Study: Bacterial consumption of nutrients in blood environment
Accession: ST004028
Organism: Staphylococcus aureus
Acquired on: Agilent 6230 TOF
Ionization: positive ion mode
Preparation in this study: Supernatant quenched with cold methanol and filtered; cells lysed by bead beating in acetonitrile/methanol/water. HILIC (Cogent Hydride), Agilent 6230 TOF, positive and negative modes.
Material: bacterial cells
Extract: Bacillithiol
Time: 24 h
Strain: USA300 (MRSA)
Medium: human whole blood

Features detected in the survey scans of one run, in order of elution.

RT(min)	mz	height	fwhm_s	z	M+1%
8.60	360.833	9.3e3	16	-	-
8.60	108.944	9.0e3	16	-	-
8.60	354.226	8.9e3	16	-	-
8.60	778.641	8.3e3	67	-	-
8.62	184.081	5.3e4	23	-	-
8.62	208.891	2.4e4	77	-	-
8.62	198.098	2.1e4	20	-	-
8.62	397.258	1.7e4	9	-	-
8.62	238.092	1.5e4	15	-	-
8.62	401.275	1.2e4	147	-	-
8.64	547.367	1.5e4	246	-	-
8.64	170.064	1.1e4	13	-	-
8.64	430.255	8.7e3	23	-	-
8.64	365.170	8.4e3	114	-	-
8.65	100.076	3.8e4	16	-	-
8.65	267.109	3.8e4	16	-	-
8.65	226.083	3.3e4	16	1	13
8.65	353.222	3.0e4	16	-	-
8.65	374.809	2.3e4	16	-	-
8.65	198.089	2.2e4	11	-	-
8.65	179.091	1.2e4	16	-	-
8.65	77.075	1.2e4	16	-	-
8.65	150.124	9.3e3	16	-	-
8.65	444.794	8.7e3	16	-	-
8.65	365.160	8.0e3	16	-	-
8.67	226.091	3.2e4	18	1	16
8.67	203.151	1.3e4	13	-	-
8.69	163.089	4.0e4	6	-	-
8.69	172.139	3.2e4	40	-	-
8.69	188.202	1.2e4	26	-	-
8.70	140.026	3.5e4	16	1	18
8.70	131.113	2.5e4	16	-	-
8.70	102.085	2.2e4	16	-	-
8.70	484.255	2.1e4	16	-	-
8.70	294.206	2.1e4	16	-	-
8.70	186.219	2.0e4	16	-	-
8.70	171.183	1.9e4	16	-	-
8.70	458.770	1.6e4	16	-	-
8.70	112.891	1.4e4	16	-	-
8.70	510.784	1.2e4	16	-	-
8.70	445.293	1.1e4	16	-	-
8.70	394.352	9.8e3	16	-	-
8.70	144.978	9.7e3	16	-	-
8.70	180.964	9.1e3	16	-	-
8.70	338.341	8.1e3	16	-	-
8.70	448.255	8.0e3	16	-	-
8.72	176.016	2.6e4	13	-	-
8.72	163.957	1.5e4	95	-	-
8.72	528.763	8.1e3	82	-	-
8.74	176.008	2.7e4	11	-	-
8.74	88.072	1.5e4	16	-	-
8.74	542.731	1.2e4	16	-	-
8.74	376.807	1.0e4	16	-	-
8.75	374.817	2.5e4	69	-	-
8.75	542.738	1.2e4	64	-	-
8.75	299.145	1.1e4	16	-	-
8.77	292.854	2.0e4	75	-	-
8.82	458.778	1.6e4	70	-	-
8.82	357.091	1.0e4	13	-	-
8.82	218.159	8.0e3	18	-	-
8.84	277.220	3.2e4	15	-	-
8.84	240.010	2.8e4	16	-	-
8.84	258.192	1.5e4	6	-	-
8.85	181.102	2.8e4	18	-	-
8.85	263.203	2.8e4	15	1	23
8.85	112.055	2.5e4	21	-	-
8.85	235.172	2.4e4	8	-	-
8.85	224.036	1.8e4	15	-	-
8.85	279.199	1.2e4	8	-	-
8.85	58.068	9.3e3	19	-	-
8.85	307.999	8.1e3	13	-	-
8.87	323.973	1.0e4	16	-	-
8.87	376.816	9.4e3	72	-	-
8.89	358.242	4.0e4	15	1	28
8.89	346.242	3.3e4	14	1	19
8.90	192.184	2.3e4	18	-	-
8.90	120.101	8.9e3	27	-	-
8.95	186.219	2.0e4	16	-	-
8.95	172.130	1.6e4	16	-	-
8.95	262.179	1.2e4	16	-	-
8.95	445.293	1.0e4	16	-	-
8.95	394.353	9.5e3	16	-	-
8.95	448.253	8.2e3	16	-	-
8.95	180.964	8.2e3	16	-	-
8.99	317.157	8.4e3	22	-	-
8.99	504.341	7.9e3	36	-	-
8.99	460.776	7.9e3	73	-	-
9.00	267.110	5.0e4	16	-	-
9.00	342.860	1.3e4	16	-	-
9.00	90.087	1.2e4	16	-	-
9.00	188.197	1.2e4	16	-	-
9.00	426.822	1.2e4	16	-	-
9.00	360.833	9.3e3	16	-	-
9.00	489.317	8.5e3	16	-	-
9.00	190.047	8.1e3	16	-	-
9.00	317.148	7.8e3	16	-	-
9.02	267.118	4.8e4	44	1	17
9.02	694.683	1.1e4	72	-	-
9.02	226.094	1.1e4	12	-	-
9.05	203.138	1.8e4	16	-	-
9.05	124.080	1.4e4	16	-	-
9.05	277.105	1.4e4	16	-	-
9.05	163.948	1.4e4	16	-	-
9.05	510.784	1.2e4	16	-	-
9.05	269.104	1.0e4	10	-	-
9.05	328.284	1.0e4	16	-	-
9.05	108.944	8.9e3	16	-	-
9.07	626.696	8.1e3	59	-	-
9.09	140.026	3.6e4	16	-	-
9.09	400.124	3.3e4	16	-	-
9.09	353.222	3.0e4	16	-	-
9.09	171.183	2.5e4	16	-	-
9.09	368.240	2.4e4	16	-	-
9.09	459.309	2.3e4	16	1	37
9.09	492.802	2.3e4	14	-	-
9.09	82.986	1.6e4	16	-	-
9.09	483.816	1.5e4	14	-	-
9.09	280.116	1.4e4	16	-	-
9.09	150.124	1.3e4	16	-	-
9.09	179.093	1.3e4	16	-	-
9.09	489.211	1.2e4	16	-	-
9.09	112.995	1.0e4	16	-	-
9.09	174.935	1.0e4	16	-	-
9.09	473.325	8.7e3	16	1	46
9.10	526.764	1.9e4	81	-	-
9.12	363.081	9.1e3	32	-	-
9.12	567.291	8.9e3	8	-	-
9.14	100.075	5.0e4	16	-	-
9.14	106.040	3.5e4	16	-	-
9.14	483.313	2.9e4	14	-	-
9.14	102.085	2.7e4	16	-	-
9.14	294.206	2.2e4	16	-	-
9.14	88.072	2.1e4	16	-	-
9.14	194.116	1.8e4	16	-	-
9.14	258.898	1.7e4	16	-	-
9.14	401.122	1.6e4	16	-	-
9.14	112.891	1.5e4	16	-	-
9.14	610.723	1.3e4	73	-	-
9.14	134.114	1.2e4	16	-	-
9.14	447.140	1.1e4	16	-	-
9.14	338.342	1.0e4	16	-	-
9.14	106.077	9.9e3	16	-	-
9.14	493.304	9.3e3	13	-	-
9.14	354.226	9.1e3	16	-	-
9.14	405.109	8.8e3	16	-	-
9.14	363.072	8.5e3	16	-	-
9.15	489.323	1.1e4	206	1	32
9.20	263.145	7.9e3	25	-	-
9.22	284.039	2.7e4	24	-	-
9.22	417.286	8.5e3	55	-	-
9.22	141.035	8.4e3	73	-	-
9.24	141.001	1.0e4	26	-	-
9.24	281.121	9.2e3	25	-	-
9.24	188.137	8.0e3	8	-	-
9.25	280.127	1.3e4	32	-	-
9.25	203.155	1.3e4	13	-	-
9.25	445.302	1.1e4	230	-	-
9.29	184.090	3.7e4	8	-	-
9.29	416.284	2.6e4	29	-	-
9.29	170.065	2.2e4	11	-	-
9.29	385.277	9.9e3	27	-	-
9.30	397.264	4.6e4	13	1	25
9.32	163.948	1.3e4	37	-	-
9.32	401.267	1.2e4	37	-	-
9.34	277.115	1.5e4	62	-	-
9.35	202.151	1.8e4	24	-	-
9.35	155.132	1.1e4	33	-	-
9.37	141.110	5.3e4	32	-	-
9.37	533.783	3.8e4	11	2	75
9.37	202.141	1.8e4	19	-	-
9.37	534.783	1.4e4	14	-	-
9.37	196.073	1.4e4	14	-	-
9.37	489.316	9.2e3	37	-	-
9.39	233.087	1.8e4	61	-	-
9.39	473.335	9.8e3	241	-	-
9.40	483.314	4.7e4	16	2	63
9.40	131.113	3.7e4	37	-	-
9.40	525.294	2.4e4	14	2	51
9.40	473.104	1.8e4	37	1	27
9.40	575.268	1.7e4	16	2	51
9.40	567.285	1.5e4	13	2	49
9.40	277.105	1.4e4	37	-	-
9.40	472.324	1.4e4	16	2	55
9.40	547.362	1.3e4	37	-	-
9.40	927.660	1.3e4	13	1	54
9.40	473.326	9.9e3	15	-	-
9.40	354.226	8.7e3	37	-	-
9.40	360.833	8.3e3	37	-	-
9.40	567.776	8.2e3	11	-	-
9.40	357.240	8.0e3	37	-	-
9.42	483.322	4.7e4	16	2	59
9.42	255.174	2.8e4	71	-	-
9.42	525.303	2.4e4	18	2	48
9.42	472.331	1.2e4	16	2	55
9.44	271.189	2.9e4	144	-	-
9.44	415.051	2.8e4	174	-	-
9.44	471.113	2.5e4	174	1	27
9.44	198.098	2.2e4	30	-	-
9.45	189.050	4.1e4	37	-	-
9.45	415.043	3.2e4	37	-	-
